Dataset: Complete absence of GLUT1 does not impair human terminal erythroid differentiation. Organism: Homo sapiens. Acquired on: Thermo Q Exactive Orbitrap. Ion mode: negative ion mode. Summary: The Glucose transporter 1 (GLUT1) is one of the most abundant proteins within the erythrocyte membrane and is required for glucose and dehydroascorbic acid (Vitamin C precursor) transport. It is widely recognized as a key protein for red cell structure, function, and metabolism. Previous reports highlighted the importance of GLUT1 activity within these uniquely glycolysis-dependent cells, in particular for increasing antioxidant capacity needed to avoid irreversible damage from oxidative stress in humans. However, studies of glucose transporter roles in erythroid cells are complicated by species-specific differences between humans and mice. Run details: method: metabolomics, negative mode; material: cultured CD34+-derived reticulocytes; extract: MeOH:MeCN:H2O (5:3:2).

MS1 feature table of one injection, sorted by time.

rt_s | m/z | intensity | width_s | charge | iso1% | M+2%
42 | 772.928 | 1.1e4 | 2 | - | - | -
42 | 396.971 | 1.0e4 | 3 | - | - | -
42 | 456.909 | 9.9e3 | 6 | - | - | -
42 | 658.976 | 9.3e3 | 3 | - | - | -
42 | 692.883 | 8.8e3 | 4 | - | - | -
42 | 542.891 | 8.8e3 | 4 | - | - | -
42 | 398.987 | 8.7e3 | 4 | - | - | -
42 | 618.887 | 8.6e3 | 5 | - | - | -
42 | 279.953 | 8.3e3 | 5 | - | - | -
42 | 384.972 | 8.0e3 | 7 | - | - | -
42 | 548.920 | 7.9e3 | 4 | - | - | -
42 | 716.997 | 7.7e3 | 3 | - | - | -
42 | 630.945 | 7.1e3 | 3 | - | - | -
42 | 624.832 | 7.1e3 | 5 | - | - | -
42 | 760.870 | 6.8e3 | 2 | - | - | -
42 | 758.912 | 6.5e3 | 4 | - | - | -
42 | 398.951 | 6.5e4 | 6 | - | - | -
42 | 384.935 | 3.1e4 | 6 | - | - | -
42 | 512.901 | 2.8e4 | 6 | - | - | -
42 | 608.920 | 2.7e4 | 4 | - | - | -
42 | 316.984 | 2.2e4 | 8 | - | - | -
42 | 594.905 | 2.1e4 | 5 | - | - | -
42 | 580.889 | 2.0e4 | 5 | - | - | -
42 | 676.908 | 1.8e4 | 4 | - | - | -
42 | 550.899 | 1.7e4 | 6 | - | - | -
42 | 632.903 | 1.7e4 | 3 | - | - | -
42 | 452.922 | 1.2e4 | 6 | - | - | -
42 | 534.904 | 1.2e4 | 6 | - | - | -
42 | 634.861 | 1.0e4 | 5 | - | - | -
42 | 610.879 | 1.0e4 | 5 | - | - | -
42 | 596.863 | 9.7e3 | 5 | - | - | -
42 | 556.907 | 9.1e3 | 3 | - | - | -
42 | 314.969 | 8.2e3 | 8 | - | - | -
42 | 706.898 | 8.1e3 | 2 | - | - | -
42 | 616.929 | 7.4e3 | 4 | - | - | -
42 | 474.904 | 6.8e3 | 2 | - | - | -
42 | 650.835 | 6.8e3 | 5 | - | - | -
42 | 376.902 | 6.0e3 | 7 | - | - | -
43 | 482.912 | 3.4e4 | 7 | - | - | -
43 | 400.909 | 3.2e4 | 6 | - | - | -
43 | 498.886 | 2.4e4 | 6 | - | - | -
43 | 430.898 | 2.3e4 | 7 | - | - | -
43 | 114.988 | 2.0e4 | 10 | - | - | -
43 | 468.896 | 1.9e4 | 6 | - | - | -
43 | 528.876 | 9.1e3 | 6 | - | - | -
43 | 280.948 | 8.6e3 | 6 | - | - | -
43 | 430.936 | 6.4e3 | 4 | - | - | -
43 | 460.888 | 5.4e3 | 4 | - | - | -
43 | 210.962 | 4.7e4 | 8 | - | - | -
43 | 362.911 | 3.1e4 | 6 | - | - | -
43 | 294.924 | 2.1e4 | 7 | - | - | -
43 | 166.993 | 2.1e4 | 12 | - | - | -
43 | 332.958 | 1.3e4 | 7 | - | - | -
43 | 466.917 | 7.9e3 | 6 | - | - | -
43 | 500.844 | 7.5e3 | 5 | - | - | -
43 | 664.851 | 6.3e3 | 4 | - | - | -
43 | 686.851 | 5.7e3 | 5 | - | - | -
43 | 446.872 | 5.2e3 | 5 | - | - | -
43 | 518.930 | 4.7e3 | 3 | - | - | -
44 | 113.987 | 5.3e4 | 13 | - | - | -
44 | 145.097 | 8.8e3 | 11 | - | - | -
44 | 213.085 | 8.0e3 | 6 | - | - | -
44 | 618.866 | 6.3e3 | 7 | - | - | -
44 | 330.943 | 5.3e3 | 12 | - | - | -
44 | 246.981 | 4.0e3 | 9 | - | - | -
44 | 348.896 | 2.5e4 | 8 | - | - | -
44 | 416.883 | 1.4e4 | 6 | - | - | -
44 | 536.884 | 1.0e4 | 5 | - | - | -
44 | 582.847 | 9.5e3 | 6 | - | - | -
44 | 514.859 | 8.2e3 | 4 | - | - | -
44 | 602.892 | 7.0e3 | 6 | - | - | -
44 | 568.831 | 5.3e3 | 4 | - | - | -
44 | 460.864 | 5.2e3 | 7 | - | - | -
44 | 131.081 | 5.1e3 | 7 | - | - | -
44 | 542.829 | 4.4e3 | 3 | - | - | -
44 | 572.818 | 4.1e3 | 4 | - | - | -
45 | 196.946 | 5.9e4 | 8 | - | - | -
45 | 302.968 | 3.5e4 | 8 | - | - | -
45 | 280.908 | 2.5e4 | 8 | - | - | -
45 | 566.873 | 1.5e4 | 6 | - | - | -
45 | 484.870 | 1.5e4 | 7 | - | - | -
45 | 520.889 | 1.5e4 | 6 | - | - | -
45 | 452.902 | 1.4e4 | 8 | - | - | -
45 | 604.850 | 1.3e4 | 7 | - | - | -
45 | 382.956 | 1.2e4 | 7 | - | - | -
45 | 552.858 | 1.1e4 | 4 | - | - | -
45 | 588.877 | 1.0e4 | 6 | - | - | -
45 | 550.878 | 9.4e3 | 7 | - | - | -
45 | 552.837 | 8.9e3 | 7 | - | - | -
45 | 574.861 | 8.7e3 | 6 | - | - | -
45 | 334.917 | 8.6e3 | 11 | - | - | -
45 | 400.945 | 8.5e3 | 6 | - | - | -
45 | 468.932 | 8.3e3 | 3 | - | - | -
45 | 482.891 | 8.1e3 | 5 | - | - | -
45 | 512.818 | 8.1e3 | 6 | - | - | -
45 | 620.824 | 8.0e3 | 5 | - | - | -
45 | 672.837 | 7.9e3 | 4 | - | - | -
45 | 270.879 | 7.8e3 | 6 | - | - | -
45 | 398.931 | 7.5e3 | 6 | - | - | -
45 | 756.799 | 7.3e3 | 4 | - | - | -
45 | 416.920 | 7.1e3 | 7 | - | - | -
45 | 348.934 | 7.0e3 | 7 | - | - | -
45 | 490.899 | 6.8e3 | 4 | - | - | -
45 | 674.796 | 6.4e3 | 4 | - | - | -
45 | 504.915 | 6.2e3 | 6 | - | - | -
45 | 662.809 | 6.1e3 | 4 | - | - | -
45 | 688.811 | 6.0e3 | 6 | - | - | -
45 | 656.864 | 5.9e3 | 5 | - | - | -
45 | 740.825 | 5.6e3 | 4 | - | - | -
45 | 450.943 | 5.5e3 | 4 | - | - | -
45 | 622.782 | 5.5e3 | 5 | - | - | -
45 | 510.860 | 5.4e3 | 7 | - | - | -
45 | 596.780 | 5.0e3 | 7 | - | - | -
45 | 438.943 | 4.8e3 | 6 | - | - | -
45 | 572.902 | 4.7e3 | 2 | - | - | -
45 | 212.920 | 4.6e3 | 8 | - | - | -
45 | 678.782 | 4.6e3 | 3 | - | - | -
45 | 432.857 | 4.5e3 | 2 | - | - | -
45 | 730.797 | 4.5e3 | 2 | - | - | -
45 | 234.981 | 3.2e4 | 11 | - | - | -
45 | 318.942 | 2.1e4 | 10 | - | - | -
45 | 370.956 | 1.2e4 | 8 | - | - | -
45 | 590.835 | 1.1e4 | 7 | - | - | -
45 | 138.018 | 9.9e3 | 26 | - | - | -
45 | 292.940 | 8.7e3 | 10 | - | - | -
45 | 454.917 | 8.4e3 | 5 | - | - | -
45 | 428.857 | 8.3e3 | 7 | - | - | -
45 | 440.902 | 8.3e3 | 5 | - | - | -
45 | 470.891 | 7.5e3 | 8 | - | - | -
45 | 322.913 | 6.1e3 | 9 | - | - | -
45 | 212.933 | 5.4e3 | 6 | - | - | -
45 | 644.844 | 5.4e3 | 4 | - | - | -
45 | 664.768 | 5.3e3 | 5 | - | - | -
45 | 364.869 | 5.2e3 | 4 | - | - | -
45 | 610.795 | 5.2e3 | 5 | - | - | -
45 | 660.818 | 5.2e3 | 5 | - | - | -
45 | 442.873 | 4.9e3 | 8 | - | - | -
45 | 418.878 | 4.4e3 | 8 | - | - | -
45 | 378.885 | 4.4e3 | 5 | - | - | -
46 | 354.925 | 3.2e4 | 8 | - | - | -
46 | 250.955 | 1.4e4 | 9 | - | - | -
46 | 386.930 | 1.3e4 | 8 | - | - | -
46 | 606.808 | 9.4e3 | 6 | - | - | -
46 | 580.806 | 8.1e3 | 7 | - | - | -
46 | 280.921 | 6.4e3 | 6 | - | - | -
46 | 564.832 | 5.6e3 | 6 | - | - | -
46 | 244.897 | 4.6e3 | 5 | - | - | -
46 | 546.866 | 4.4e3 | 7 | - | - | -
46 | 220.965 | 6.1e4 | 10 | - | - | -
46 | 522.847 | 2.0e4 | 7 | - | - | -
46 | 384.915 | 1.7e4 | 10 | - | - | -
46 | 300.953 | 1.6e4 | 13 | - | - | -
46 | 210.936 | 1.6e4 | 7 | - | - | -
46 | 130.956 | 1.5e4 | 14 | - | - | -
46 | 536.863 | 1.3e4 | 8 | - | - | -
46 | 372.914 | 1.3e4 | 8 | - | - | -
46 | 538.821 | 1.2e4 | 7 | - | - | -
46 | 356.940 | 1.1e4 | 8 | - | - | -
46 | 344.896 | 1.1e4 | 8 | - | - | -
46 | 436.928 | 7.6e3 | 7 | - | - | -
46 | 496.844 | 7.4e3 | 7 | - | - | -
46 | 658.823 | 6.9e3 | 4 | - | - | -
46 | 374.885 | 5.9e3 | 8 | - | - | -
46 | 526.834 | 5.9e3 | 6 | - | - | -
46 | 576.856 | 5.9e3 | 7 | - | - | -
46 | 484.849 | 5.8e3 | 9 | - | - | -
46 | 362.886 | 5.7e3 | 6 | - | - | -
46 | 492.894 | 5.6e3 | 6 | - | - | -
46 | 378.860 | 5.5e3 | 5 | - | - | -
46 | 566.828 | 5.2e3 | 2 | - | - | -
46 | 514.815 | 4.5e3 | 9 | - | - | -
46 | 268.895 | 4.2e3 | 6 | - | - | -
46 | 646.802 | 4.0e3 | 6 | - | - | -
46 | 630.828 | 4.0e3 | 4 | - | - | -
46 | 307.084 | 3.7e3 | 4 | - | - | -
46 | 498.841 | 3.6e3 | 7 | - | - | -
46 | 594.788 | 3.2e3 | 4 | - | - | -
47 | 288.953 | 4.3e4 | 8 | - | - | -
47 | 370.899 | 2.9e4 | 9 | - | - | -
47 | 236.939 | 2.3e4 | 11 | - | - | -
47 | 368.940 | 1.8e4 | 10 | - | - | -
47 | 438.886 | 1.7e4 | 7 | - | - | -
47 | 278.924 | 1.7e4 | 8 | - | - | -
47 | 506.873 | 1.5e4 | 6 | - | - | -
47 | 320.901 | 1.5e4 | 9 | - | - | -
47 | 138.055 | 1.2e4 | 4 | - | - | -
47 | 468.875 | 1.1e4 | 8 | - | - | -
47 | 294.898 | 1.1e4 | 9 | - | - | -
47 | 422.912 | 1.1e4 | 6 | - | - | -
47 | 402.904 | 9.5e3 | 9 | - | - | -
47 | 444.831 | 8.3e3 | 7 | - | - | -
47 | 456.875 | 7.2e3 | 6 | - | - | -
47 | 562.840 | 7.0e3 | 5 | - | - | -
47 | 592.830 | 5.1e3 | 6 | - | - | -
47 | 224.952 | 4.9e3 | 7 | - | - | -
47 | 458.847 | 4.9e3 | 7 | - | - | -
47 | 346.892 | 4.5e3 | 10 | - | - | -
47 | 346.911 | 4.5e3 | 4 | - | - | -
47 | 412.883 | 4.4e3 | 5 | - | - | -
47 | 468.850 | 4.3e3 | 7 | - | - | -
47 | 460.805 | 4.3e3 | 5 | - | - | -
47 | 404.862 | 3.8e3 | 9 | - | - | -
47 | 304.927 | 3.2e4 | 9 | - | - | -
47 | 454.860 | 1.8e4 | 8 | - | - | -
47 | 360.870 | 1.3e4 | 8 | - | - | -
47 | 326.930 | 1.1e4 | 9 | - | - | -
47 | 388.888 | 9.0e3 | 9 | - | - | -
47 | 470.833 | 8.5e3 | 8 | - | - | -
47 | 180.066 | 6.5e3 | 4 | - | - | -
47 | 478.878 | 6.4e3 | 5 | - | - | -
47 | 358.911 | 6.3e3 | 6 | - | - | -
47 | 528.792 | 6.2e3 | 6 | - | - | -
47 | 338.888 | 5.8e3 | 8 | - | - | -
47 | 578.814 | 5.7e3 | 6 | - | - | -
47 | 472.849 | 4.9e3 | 5 | - | - | -
47 | 446.828 | 4.4e3 | 7 | - | - | -
47 | 552.811 | 4.3e3 | 5 | - | - | -
47 | 198.892 | 4.0e3 | 10 | - | - | -
48 | 400.888 | 1.0e4 | 11 | - | - | -
48 | 376.843 | 8.1e3 | 8 | - | - | -
48 | 327.061 | 6.3e3 | 12 | - | - | -
48 | 310.872 | 4.5e3 | 7 | - | - | -
48 | 336.875 | 3.8e3 | 13 | - | - | -
48 | 394.917 | 3.8e3 | 10 | - | - | -
48 | 392.902 | 3.3e3 | 10 | - | - | -
48 | 462.803 | 2.8e3 | 3 | - | - | -
48 | 152.977 | 4.4e4 | 13 | - | - | -
48 | 302.911 | 3.5e4 | 12 | - | - | -
48 | 129.974 | 1.5e4 | 10 | - | - | -
48 | 226.910 | 8.4e3 | 9 | - | - | -
48 | 494.852 | 8.0e3 | 7 | - | - | -
48 | 248.913 | 7.1e3 | 12 | - | - | -
48 | 216.035 | 5.6e3 | 8 | - | - | -
48 | 306.898 | 5.4e3 | 12 | - | - | -
48 | 96.921 | 5.2e3 | 9 | - | - | -
48 | 576.798 | 4.9e3 | 7 | - | - | -
48 | 182.967 | 4.4e3 | 12 | - | - | -
48 | 278.905 | 4.4e3 | 10 | - | - | -
48 | 362.866 | 3.9e3 | 10 | - | - | -
48 | 378.840 | 3.2e3 | 8 | - | - | -
48 | 142.995 | 3.1e3 | 18 | - | - | -
48 | 352.903 | 2.5e3 | 5 | - | - | -
49 | 218.949 | 7.0e4 | 12 | - | - | -
49 | 286.937 | 4.1e4 | 10 | - | - | -
49 | 130.086 | 3.8e4 | 5 | - | - | -
49 | 224.895 | 1.6e4 | 13 | - | - | -
49 | 386.873 | 1.5e4 | 9 | - | - | -
49 | 316.927 | 1.5e4 | 13 | - | - | -
49 | 168.951 | 1.4e4 | 11 | - | - | -
49 | 276.908 | 1.4e4 | 9 | - | - | -
49 | 292.882 | 1.3e4 | 10 | - | - | -
49 | 128.979 | 9.9e3 | 10 | - | - | -
49 | 108.900 | 8.7e3 | 15 | - | - | -
49 | 410.891 | 7.9e3 | 8 | - | - | -
49 | 114.979 | 6.5e3 | 13 | - | - | -
49 | 440.881 | 5.6e3 | 7 | - | - | -
49 | 524.843 | 5.4e3 | 9 | - | - | -
49 | 294.879 | 5.2e3 | 9 | - | - | -
49 | 142.948 | 4.8e3 | 11 | - | - | -
49 | 129.961 | 4.7e3 | 10 | - | - | -
49 | 290.924 | 4.4e3 | 8 | - | - | -
49 | 400.862 | 4.4e3 | 7 | - | - | -
49 | 180.930 | 4.4e3 | 9 | - | - | -
49 | 476.862 | 3.9e3 | 8 | - | - | -
49 | 184.915 | 3.9e3 | 20 | - | - | -
49 | 132.029 | 3.7e3 | 9 | - | - | -
49 | 125.023 | 3.6e3 | 9 | - | - | -
49 | 644.786 | 3.6e3 | 5 | - | - | -
49 | 310.854 | 3.4e3 | 9 | - | - | -
49 | 169.086 | 3.2e3 | 7 | - | - | -
49 | 430.853 | 3.2e3 | 5 | - | - | -
49 | 213.185 | 3.1e3 | 4 | - | - | -
50 | 318.885 | 2.3e4 | 11 | - | - | -
50 | 208.920 | 2.0e4 | 10 | - | - | -
50 | 340.888 | 7.7e3 | 15 | - | - | -
50 | 252.913 | 7.6e3 | 11 | - | - | -
50 | 308.856 | 7.4e3 | 10 | - | - | -
50 | 226.892 | 6.4e3 | 9 | - | - | -
50 | 424.907 | 4.9e3 | 7 | - | - | -
50 | 416.836 | 4.4e3 | 7 | - | - | -
50 | 388.869 | 3.2e3 | 10 | - | - | -
50 | 269.088 | 3.2e3 | 4 | - | - | -
50 | 266.885 | 2.9e3 | 6 | - | - | -
50 | 414.879 | 2.8e3 | 5 | - | - | -
50 | 144.953 | 8.0e3 | 17 | - | - | -
50 | 154.927 | 6.1e3 | 12 | - | - | -
50 | 166.050 | 5.5e3 | 7 | - | - | -
50 | 442.839 | 4.6e3 | 8 | - | - | -
50 | 236.922 | 4.5e3 | 10 | - | - | -
50 | 316.901 | 4.5e3 | 7 | - | - | -
50 | 123.979 | 4.4e3 | 8 | - | - | -
50 | 506.852 | 2.7e3 | 8 | - | - | -
51 | 74.960 | 1.3e4 | 13 | - | - | -
51 | 358.878 | 8.2e3 | 11 | - | - | -
51 | 210.917 | 6.9e3 | 8 | - | - | -
51 | 402.846 | 6.2e3 | 9 | - | - | -
51 | 332.875 | 5.1e3 | 7 | - | - | -
51 | 340.945 | 4.8e3 | 13 | - | - | -
51 | 510.826 | 4.2e3 | 9 | - | - | -
51 | 348.875 | 3.5e3 | 6 | - | - | -
51 | 390.859 | 3.5e3 | 6 | - | - | -
51 | 354.862 | 3.5e3 | 9 | - | - | -
51 | 508.810 | 3.3e3 | 11 | - | - | -
51 | 272.958 | 6.8e3 | 20 | - | - | -
51 | 408.875 | 6.7e3 | 10 | - | - | -
51 | 76.957 | 5.0e3 | 10 | - | - | -
51 | 200.889 | 3.3e3 | 12 | - | - | -
51 | 219.953 | 3.1e3 | 12 | - | - | -
51 | 346.056 | 2.5e3 | 7 | - | - | -
51 | 448.868 | 2.1e3 | 4 | - | - | -
52 | 332.901 | 8.7e3 | 17 | - | - | -
52 | 356.862 | 6.8e3 | 15 | - | - | -
52 | 424.849 | 6.2e3 | 11 | - | - | -
52 | 118.950 | 5.4e3 | 15 | - | - | -
52 | 492.837 | 3.8e3 | 9 | - | - | -
52 | 398.847 | 3.0e3 | 11 | - | - | -
52 | 464.841 | 2.6e3 | 4 | - | - | -
52 | 234.923 | 6.0e4 | 15 | - | - | -
52 | 190.954 | 3.4e4 | 20 | - | - | -
52 | 258.942 | 2.2e4 | 13 | - | - | -
52 | 232.965 | 2.0e4 | 20 | - | - | -
52 | 250.898 | 1.9e4 | 16 | - | - | -
52 | 274.916 | 1.9e4 | 15 | - | - | -
52 | 180.925 | 1.1e4 | 15 | - | - | -
52 | 342.904 | 1.0e4 | 12 | - | - | -
52 | 367.105 | 1.0e4 | 9 | - | - | -
52 | 264.887 | 8.6e3 | 10 | - | - | -
52 | 196.899 | 8.0e3 | 23 | - | - | -
52 | 275.047 | 7.9e3 | 13 | - | - | -
52 | 334.859 | 6.8e3 | 11 | - | - | -
52 | 214.866 | 5.4e3 | 7 | - | - | -
52 | 240.869 | 5.3e3 | 17 | - | - | -
52 | 256.927 | 5.2e3 | 28 | - | - | -
52 | 278.846 | 5.2e3 | 17 | - | - | -
52 | 372.894 | 5.0e3 | 11 | - | - | -
52 | 286.874 | 5.0e3 | 7 | - | - | -
52 | 280.861 | 4.9e3 | 8 | - | - | -
52 | 348.849 | 4.9e3 | 6 | - | - | -
52 | 146.982 | 4.8e3 | 13 | - | - | -
52 | 330.859 | 4.4e3 | 12 | - | - | -
52 | 302.864 | 4.0e3 | 6 | - | - | -
52 | 324.914 | 4.0e3 | 9 | - | - | -
52 | 320.883 | 3.9e3 | 5 | - | - | -
52 | 266.872 | 3.7e3 | 11 | - | - | -
52 | 374.852 | 3.5e3 | 12 | - | - | -
52 | 346.833 | 3.5e3 | 12 | - | - | -
52 | 318.838 | 3.4e3 | 18 | - | - | -
52 | 230.947 | 3.3e3 | 15 | - | - | -
52 | 456.856 | 3.3e3 | 12 | - | - | -
52 | 440.823 | 3.1e3 | 10 | - | - | -
52 | 216.863 | 3.0e3 | 10 | - | - | -
52 | 462.117 | 2.7e3 | 4 | - | - | -
52 | 184.985 | 2.6e3 | 3 | - | - | -
52 | 122.966 | 2.4e3 | 5 | - | - | -
53 | 206.928 | 2.3e4 | 22 | - | - | -
53 | 259.073 | 2.0e4 | 15 | - | - | -
53 | 248.939 | 1.7e4 | 21 | - | - | -
53 | 290.890 | 1.3e4 | 16 | - | - | -
53 | 288.875 | 9.4e3 | 23 | - | - | -
53 | 222.902 | 9.3e3 | 21 | - | - | -
53 | 426.865 | 8.3e3 | 12 | - | - | -
53 | 288.932 | 6.9e3 | 21 | - | - | -
53 | 110.897 | 5.2e3 | 11 | - | - | -
53 | 306.864 | 4.7e3 | 11 | - | - | -
53 | 166.935 | 4.6e3 | 27 | - | - | -
53 | 396.855 | 3.8e3 | 17 | - | - | -
53 | 380.881 | 3.4e3 | 15 | - | - | -
53 | 111.007 | 3.3e3 | 16 | - | - | -
53 | 554.794 | 2.1e3 | 5 | - | - | -
53 | 262.872 | 5.0e3 | 28 | - | - | -
53 | 150.961 | 4.3e3 | 14 | - | - | -
53 | 372.836 | 4.0e3 | 16 | - | - | -
54 | 132.922 | 2.6e3 | 6 | - | - | -
54 | 250.910 | 2.4e3 | 4 | - | - | -
54 | 222.936 | 5.0e3 | 16 | - | - | -
54 | 354.904 | 4.2e3 | 23 | - | - | -
54 | 139.000 | 2.6e3 | 8 | - | - | -
54 | 286.890 | 1.5e3 | 3 | - | - | -
55 | 117.927 | 1.9e4 | 10 | - | - | -
55 | 100.963 | 1.8e4 | 19 | - | - | -
55 | 272.901 | 1.1e4 | 25 | - | - | -
55 | 312.893 | 5.1e3 | 22 | - | - | -
55 | 182.922 | 3.3e3 | 9 | - | - | -
55 | 208.926 | 2.0e3 | 12 | - | - | -
55 | 232.944 | 1.9e3 | 5 | - | - | -
55 | 158.977 | 1.4e4 | 7 | - | - | -
55 | 90.934 | 5.6e3 | 9 | - | - | -
55 | 683.172 | 2.7e3 | 3 | - | - | -
55 | 280.843 | 2.6e3 | 4 | - | - | -
55 | 145.948 | 2.3e3 | 16 | - | - | -
55 | 155.107 | 2.2e3 | 4 | - | - | -
55 | 159.065 | 1.8e3 | 3 | - | - | -
56 | 356.919 | 4.5e3 | 19 | - | - | -
56 | 121.943 | 2.2e3 | 4 | - | - | -
56 | 213.185 | 2.1e3 | 9 | - | - | -
56 | 338.989 | 1.7e3 | 8 | - | - | -
56 | 134.924 | 4.7e3 | 13 | - | - | -
56 | 324.889 | 2.3e3 | 11 | - | - | -
56 | 123.007 | 2.1e3 | 5 | - | - | -
57 | 264.913 | 4.9e3 | 19 | - | - | -
